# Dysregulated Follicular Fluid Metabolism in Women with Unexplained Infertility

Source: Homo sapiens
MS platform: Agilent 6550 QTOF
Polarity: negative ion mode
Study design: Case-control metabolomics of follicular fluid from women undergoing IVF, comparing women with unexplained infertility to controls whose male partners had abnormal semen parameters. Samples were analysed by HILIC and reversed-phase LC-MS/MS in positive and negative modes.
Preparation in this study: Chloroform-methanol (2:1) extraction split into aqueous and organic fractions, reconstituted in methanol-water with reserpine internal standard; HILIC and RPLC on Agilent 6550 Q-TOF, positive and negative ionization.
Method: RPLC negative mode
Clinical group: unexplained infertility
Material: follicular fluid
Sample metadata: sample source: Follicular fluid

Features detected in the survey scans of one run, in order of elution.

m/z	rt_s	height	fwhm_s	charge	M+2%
116.9494	1056	8.1e2	25	-	-
236.9322	1056	5.3e2	14	-	-
118.9454	1056	3.2e2	14	-	-
220.9254	1057	1.8e3	36	-	-
254.9374	1057	1.7e3	50	-	-
182.9531	1057	1.0e3	36	-	-
296.9485	1057	8.0e2	22	-	-
314.8777	1057	6.2e2	39	-	-
238.8945	1057	5.1e2	27	-	-
258.8201	1057	4.6e2	12	-	-
196.9415	1057	4.5e2	16	-	-
328.8684	1057	4.1e2	8	-	-
164.9077	1057	3.3e2	10	-	-
246.9244	1058	5.8e2	23	-	-
296.9066	1058	5.0e2	29	-	-
244.8174	1058	4.7e2	17	-	-
268.8557	1058	4.0e2	17	-	-
234.7982	1058	2.6e2	11	-	-
208.9011	1059	1.9e3	38	-	-
170.9436	1059	1.7e3	34	-	-
272.9022	1059	1.0e3	25	-	-
202.9588	1059	8.7e2	38	-	-
157.8613	1059	8.7e2	40	-	-
230.9537	1059	4.4e2	8	-	-
272.8695	1059	4.0e2	10	-	-
127.8690	1059	3.0e2	8	-	-
216.9208	1060	1.0e3	29	-	-
250.8976	1060	7.1e2	20	-	-
222.9233	1060	5.8e2	18	-	-
268.7985	1060	4.6e2	53	-	-
100.9558	1060	4.6e2	6	-	-
176.9595	1060	4.4e2	18	-	-
234.9308	1061	2.8e3	43	-	-
218.9875	1061	5.5e2	6	-	-
286.8796	1061	4.7e2	18	-	-
186.9976	1061	4.4e2	12	-	-
190.9347	1061	4.2e2	15	-	-
252.9913	1061	4.1e2	20	-	-
170.8466	1062	9.5e2	14	-	-
122.8929	1062	8.4e2	24	-	-
157.9546	1062	6.5e2	23	-	-
178.9554	1062	4.7e2	23	-	-
270.9073	1063	2.3e3	138	-	-
154.9577	1063	1.7e3	33	-	-
176.9158	1063	1.4e3	22	-	-
184.9489	1063	1.3e3	38	-	-
252.9408	1064	1.3e3	62	-	-
312.8790	1064	6.6e2	18	-	-
208.9336	1065	7.3e2	21	-	-
125.8722	1067	7.1e2	26	-	-
220.9868	1067	7.0e2	16	-	-
164.9254	1067	5.3e2	25	-	-
242.9850	1067	3.8e2	23	-	-
175.9216	1067	3.7e2	18	-	-
312.9091	1068	4.4e2	8	-	-
157.9537	1069	3.6e2	13	-	-
284.9981	1070	4.8e2	24	-	-
238.9793	1070	4.2e2	28	-	-
216.9884	1070	3.9e2	7	-	-
236.9086	1071	7.8e2	18	-	-
188.9821	1071	7.8e2	30	-	-
202.8005	1071	5.5e2	17	-	-
230.9857	1071	5.4e2	9	-	-
250.8943	1071	4.9e2	16	-	-
260.7836	1071	3.2e2	4	-	-
252.9428	1072	1.4e3	11	-	-
232.9306	1072	7.3e2	9	-	-
252.9883	1072	4.0e2	11	-	-
171.0158	1072	3.9e2	9	-	-
408.8992	1072	3.8e2	6	-	-
135.8939	1072	3.1e2	14	-	-
266.8544	1072	2.7e2	7	-	-
312.8814	1073	8.2e2	8	-	-
214.9246	1073	6.8e2	54	-	-
235.9321	1073	5.4e2	24	-	-
180.9879	1074	9.0e2	11	-	-
127.8687	1074	4.6e2	27	-	-
194.9872	1074	4.2e2	9	-	-
331.9177	1076	8.8e2	60	-	-
206.8595	1076	4.3e2	19	-	-
270.7980	1076	3.7e2	5	-	-
220.9828	1077	4.6e2	11	-	-
142.9919	1077	4.1e2	16	-	-
170.9870	1079	5.7e2	10	-	-
222.9225	1079	4.5e2	19	-	-
138.9436	1079	3.6e2	22	-	-
208.9340	1080	8.3e2	10	-	-
220.8439	1081	8.1e2	136	-	-
188.9793	1081	7.6e2	28	-	-
216.9175	1081	5.9e2	16	-	-
208.9309	1082	7.5e2	23	-	-
154.9932	1082	5.1e2	10	-	-
270.9825	1082	3.1e2	13	-	-
172.8792	1083	6.5e2	40	-	-
252.9919	1084	4.2e2	8	-	-
204.8244	1086	4.7e2	31	-	-
192.9900	1087	5.2e2	10	-	-
252.8902	1087	4.5e2	8	-	-
261.8110	1088	3.4e2	13	-	-
170.8818	1089	1.4e3	38	-	-
118.0283	1089	6.8e2	28	-	-
186.8712	1092	5.2e2	39	-	-
115.9189	1092	3.0e2	7	-	-
204.9880	1093	6.0e2	23	-	-
209.8316	1093	4.0e2	14	-	-
310.9134	1094	5.0e2	20	-	-
253.8246	1094	4.0e2	33	-	-
407.8999	1094	3.9e2	22	-	-
168.8350	1095	6.8e2	12	-	-
266.7986	1095	4.8e2	7	-	-
176.9152	1096	8.6e2	40	-	-
220.9863	1096	4.1e2	10	-	-
217.8485	1097	9.0e2	151	-	-
220.9831	1098	3.5e2	13	-	-
163.0014	1099	4.4e2	11	-	-
214.9264	1101	5.7e2	13	-	-
202.8015	1101	5.0e2	26	-	-
264.7782	1104	5.9e2	8	-	-
142.9905	1104	3.1e2	11	-	-
168.8383	1105	6.0e2	9	-	-
210.9300	1105	5.6e2	84	-	-
162.0161	1105	5.0e2	11	-	-
170.9879	1106	4.4e2	20	-	-
180.9859	1107	8.7e2	21	-	-
258.8181	1107	7.5e2	40	-	-
118.0289	1107	5.1e2	13	-	-
254.7656	1107	3.8e2	7	-	-
216.9178	1108	6.6e2	13	-	-
261.8096	1108	3.4e2	4	-	-
258.7620	1109	7.5e2	21	-	-
242.9872	1109	5.0e2	28	-	-
170.8825	1110	8.6e2	28	-	-
184.9488	1110	7.9e2	59	-	-
348.8840	1110	4.4e2	7	-	-
244.9845	1111	3.6e2	6	-	-
154.9558	1112	9.0e2	17	-	-
168.8356	1112	7.7e2	12	-	-
162.0181	1112	5.4e2	17	-	-
310.9089	1114	5.5e2	12	-	-
260.7840	1114	5.1e2	11	-	-
226.9926	1114	3.2e2	12	-	-
254.7684	1115	6.7e2	45	-	-
198.9526	1116	7.4e2	37	-	-
126.9023	1116	4.9e2	85	-	-
150.8596	1117	1.4e3	168	-	-
171.0181	1117	5.5e2	19	-	-
313.8782	1118	2.3e2	9	-	-
132.8676	1119	1.5e3	27	-	-
192.8849	1119	9.8e2	93	-	-
175.8385	1119	6.6e2	38	-	-
250.8960	1119	3.3e2	26	-	-
228.8437	1120	4.3e2	11	-	-
194.9886	1120	2.7e2	4	-	-
136.8901	1121	8.4e2	28	-	-
256.8209	1121	5.7e2	68	-	-
198.9488	1122	6.1e2	10	-	-
185.8736	1122	4.7e2	11	-	-
172.8792	1122	3.7e2	9	-	-
253.8263	1122	2.8e2	9	-	-
154.9907	1126	5.6e2	14	-	-
115.9186	1126	3.8e2	14	-	-
258.8185	1127	5.7e2	31	-	-
118.0272	1127	5.1e2	17	-	-
163.0025	1127	3.9e2	10	-	-
152.8569	1127	2.8e2	11	-	-
180.9873	1128	6.1e2	23	-	-
138.9197	1129	8.5e2	29	-	-
178.9554	1129	3.1e2	12	-	-
204.9901	1130	5.8e2	9	-	-
216.9897	1130	5.6e2	48	-	-
310.8796	1130	5.3e2	13	-	-
228.8615	1130	4.3e2	17	-	-
220.9826	1130	4.2e2	20	-	-
264.7800	1131	6.2e2	30	-	-
142.9163	1131	3.8e2	11	-	-
260.7850	1132	6.3e2	16	-	-
242.9862	1132	5.8e2	19	-	-
165.8376	1132	4.1e2	7	-	-
222.9229	1133	4.7e2	15	-	-
154.9533	1134	8.4e2	30	-	-
256.8233	1134	5.3e2	17	-	-
218.9893	1134	5.2e2	8	-	-
268.7991	1134	4.1e2	25	-	-
218.9275	1135	5.6e2	14	-	-
236.9288	1137	5.8e2	13	-	-
268.9872	1137	3.2e2	9	-	-
198.9527	1138	7.2e2	48	-	-
235.9317	1138	4.1e2	8	-	-
116.9489	1139	4.7e2	34	-	-
232.9261	1140	1.1e3	44	-	-
114.9534	1140	4.6e2	34	-	-
118.0293	1140	4.0e2	11	-	-
224.9975	1140	2.8e2	13	-	-
216.9198	1141	7.7e2	75	-	-
218.9300	1141	5.1e2	7	-	-
171.0192	1141	3.6e2	11	-	-
313.8773	1141	3.2e2	19	-	-
164.9256	1142	7.5e2	88	-	-
256.8192	1142	5.7e2	18	-	-
142.9919	1142	3.2e2	17	-	-
168.8486	1143	5.3e2	16	-	-
125.8723	1143	4.7e2	24	-	-
408.8984	1143	4.5e2	16	-	-
143.8860	1145	1.1e3	92	-	-
348.8854	1145	6.6e2	41	-	-
202.9600	1145	6.1e2	33	-	-
223.8362	1146	1.0e3	8	-	-
170.8462	1146	7.9e2	15	-	-
220.9817	1146	5.7e2	23	-	-
310.8820	1146	4.9e2	14	-	-
230.9868	1148	6.4e2	37	-	-
162.9993	1148	5.2e2	27	-	-
310.9107	1148	4.6e2	27	-	-
260.7854	1149	7.3e2	25	-	-
214.9243	1149	3.8e2	21	-	-
264.7813	1150	6.5e2	33	-	-
218.9271	1150	4.3e2	9	-	-
180.9721	1150	4.2e2	15	-	-
136.9133	1150	4.2e2	11	-	-
230.9001	1150	3.8e2	13	-	-
202.8276	1150	3.3e2	10	-	-
160.9140	1151	9.0e2	71	-	-
172.9559	1151	7.3e2	105	-	-
177.8430	1151	5.3e2	45	-	-
230.9034	1152	4.3e2	16	-	-
280.9843	1152	3.7e2	13	-	-
132.8843	1153	2.7e3	69	-	-
254.9824	1153	3.9e2	9	-	-
168.9483	1154	5.6e2	67	-	-
236.9277	1154	4.4e2	11	-	-
165.8365	1155	6.7e2	17	-	-
258.9206	1155	3.6e2	23	-	-
313.8790	1156	5.3e2	6	-	-
125.8715	1157	4.0e2	7	-	-
258.9993	1157	3.4e2	12	-	-
272.9044	1159	8.5e2	121	-	-
135.8926	1159	4.9e2	9	-	-
152.9779	1159	3.9e2	27	-	-
242.9863	1160	6.0e2	23	-	-
202.8282	1160	3.4e2	19	-	-
331.9185	1161	8.0e2	124	-	-
190.8894	1161	6.0e2	64	-	-
170.9417	1161	5.0e2	10	-	-
252.9414	1162	8.8e2	67	-	-
186.8723	1162	5.7e2	50	-	-
176.9165	1163	8.2e2	49	-	-
408.8983	1163	4.5e2	17	-	-
157.9069	1163	4.0e2	13	-	-
230.9038	1163	3.7e2	5	-	-
216.9886	1164	4.9e2	29	-	-
218.9875	1164	4.3e2	29	-	-
236.9918	1164	3.7e2	15	-	-
332.9128	1165	8.0e2	8	-	-
184.9489	1165	6.1e2	43	-	-
136.8903	1166	1.1e3	84	-	-
110.9250	1166	2.7e2	15	-	-
179.8413	1167	6.0e2	34	-	-
204.9880	1167	4.8e2	49	-	-
310.9100	1167	3.6e2	8	-	-
230.8570	1167	3.3e2	16	-	-
310.8799	1168	5.9e2	43	-	-
170.9437	1168	5.4e2	75	-	-
310.9140	1170	5.5e2	17	-	-
168.8343	1171	8.8e2	58	-	-
116.9489	1171	5.1e2	37	-	-
235.9304	1172	3.1e2	19	-	-
154.9496	1173	9.5e2	21	-	-
210.9297	1174	6.1e2	52	-	-
114.9537	1174	3.6e2	10	-	-
138.9193	1175	8.5e2	66	-	-
170.9861	1175	5.6e2	67	-	-
313.8789	1175	4.2e2	14	-	-
204.8243	1176	5.2e2	73	-	-
125.8708	1176	2.7e2	12	-	-
232.9244	1177	1.1e3	33	-	-
314.8777	1177	9.1e2	153	-	-
168.8360	1179	9.0e2	17	-	-
348.8858	1179	6.3e2	79	-	-
230.9851	1179	6.2e2	77	-	-
253.8249	1179	4.7e2	21	-	-
202.8026	1179	3.4e2	16	-	-
192.8832	1181	8.1e2	7	-	-
170.9846	1182	4.8e2	11	-	-
258.9203	1182	4.3e2	21	-	-
266.7942	1182	4.0e2	16	-	-
162.0179	1183	6.2e2	40	-	-
256.8205	1183	5.1e2	35	-	-
254.9852	1183	4.1e2	36	-	-
230.9005	1183	4.1e2	15	-	-
311.8819	1183	3.9e2	23	-	-
194.8804	1183	3.7e2	11	-	-
408.8968	1183	3.4e2	19	-	-
236.9897	1183	3.3e2	14	-	-
155.9093	1184	6.0e2	73	-	-
170.8818	1184	4.9e2	50	-	-
254.7677	1184	3.2e2	15	-	-
132.8670	1185	1.4e3	20	-	-
204.9883	1185	5.1e2	22	-	-
264.7808	1185	4.9e2	13	-	-
220.9827	1185	3.7e2	18	-	-
236.9279	1185	3.4e2	11	-	-
230.8585	1185	3.2e2	9	-	-
208.9017	1186	8.4e2	56	-	-
132.8843	1187	2.5e3	29	-	-
164.9258	1187	5.5e2	19	-	-
218.9285	1187	4.9e2	39	-	-
180.9724	1187	4.4e2	9	-	-
168.9452	1187	3.6e2	10	-	-
154.9467	1188	8.9e2	8	-	-
258.8180	1188	6.9e2	50	-	-
185.8742	1188	4.9e2	7	-	-
176.9168	1189	6.6e2	32	-	-
162.9995	1189	5.7e2	44	-	-
332.9161	1190	7.0e2	114	-	-
258.7612	1190	5.0e2	45	-	-
228.9887	1190	3.9e2	11	-	-
202.8285	1190	3.0e2	7	-	-
232.9220	1193	1.0e3	13	-	-
212.8924	1193	5.7e2	67	-	-
260.7848	1194	5.6e2	14	-	-
250.9002	1194	3.3e2	6	-	-
313.8781	1194	3.1e2	12	-	-
256.7658	1195	6.1e2	88	-	-
222.8413	1197	5.8e2	81	-	-
112.9839	1197	3.1e2	14	-	-
312.8804	1198	1.0e3	97	-	-
220.9826	1198	3.9e2	4	-	-
190.8892	1199	5.0e2	8	-	-
228.8575	1199	4.0e2	7	-	-
286.9106	1199	3.1e2	11	-	-
132.8818	1200	2.8e3	11	-	-
154.9559	1200	6.8e2	10	-	-
280.9829	1201	4.3e2	13	-	-
159.8455	1202	1.1e3	11	-	-
198.9527	1202	8.3e2	49	-	-
182.9530	1202	6.1e2	12	-	-
135.8934	1202	4.9e2	63	-	-
186.8727	1202	4.7e2	13	-	-
177.8431	1204	4.3e2	15	-	-
165.8366	1206	5.9e2	52	-	-
125.8717	1206	5.1e2	37	-	-
228.9918	1206	3.8e2	9	-	-
223.8377	1207	1.1e3	90	-	-
242.9856	1209	7.2e2	38	-	-
180.9875	1210	6.0e2	46	-	-
222.8384	1210	4.0e2	12	-	-
266.7985	1210	3.8e2	11	-	-
179.8394	1211	5.5e2	9	-	-
253.8261	1211	4.1e2	14	-	-
154.9905	1211	3.6e2	13	-	-
268.9123	1212	6.7e2	20	-	-
264.7804	1212	4.4e2	21	-	-
210.8978	1213	9.8e2	60	-	-
220.9826	1213	3.4e2	10	-	-
220.8435	1215	7.6e2	128	-	-
230.9021	1215	5.5e2	39	-	-
236.9865	1215	3.8e2	8	-	-
202.8023	1215	3.5e2	18	-	-
314.9864	1215	2.8e2	7	-	-
258.8210	1216	4.5e2	8	-	-
260.7859	1216	4.4e2	18	-	-
116.9928	1216	3.9e2	19	-	-
258.9157	1216	3.9e2	11	-	-
270.8632	1216	3.3e2	19	-	-
168.8343	1217	1.1e3	178	-	-
177.8427	1217	3.9e2	21	-	-
168.9913	1217	3.6e2	10	-	-
316.8760	1217	2.6e2	11	-	-
207.8352	1218	9.4e2	27	-	-
204.9882	1218	7.4e2	84	-	-
170.9878	1218	5.2e2	11	-	-
216.9871	1218	4.7e2	20	-	-
261.8109	1219	2.9e2	7	-	-
256.8207	1220	6.8e2	33	-	-
297.8207	1220	3.2e2	8	-	-
312.8765	1221	8.5e2	10	-	-
210.9281	1221	7.9e2	9	-	-
280.9870	1221	5.8e2	17	-	-
164.9258	1221	5.1e2	142	-	-
175.8350	1221	4.6e2	21	-	-
258.8188	1222	6.7e2	89	-	-
310.8791	1222	5.0e2	17	-	-
310.9081	1222	4.6e2	13	-	-
268.7979	1224	5.2e2	68	-	-
157.9066	1224	4.7e2	27	-	-
115.9191	1224	4.7e2	63	-	-
222.8397	1224	4.2e2	16	-	-
184.9493	1224	4.0e2	15	-	-
186.8732	1224	3.5e2	6	-	-
228.8590	1224	3.3e2	13	-	-
171.0193	1226	4.3e2	8	-	-
216.9217	1226	4.2e2	8	-	-
299.0141	1226	2.7e2	13	-	-
154.9526	1228	8.5e2	9	-	-
218.9878	1228	5.4e2	30	-	-
260.7879	1229	4.4e2	9	-	-
154.9917	1230	5.8e2	24	-	-
258.9203	1230	4.8e2	38	-	-
407.9010	1230	4.4e2	102	-	-
254.9849	1230	4.3e2	12	-	-
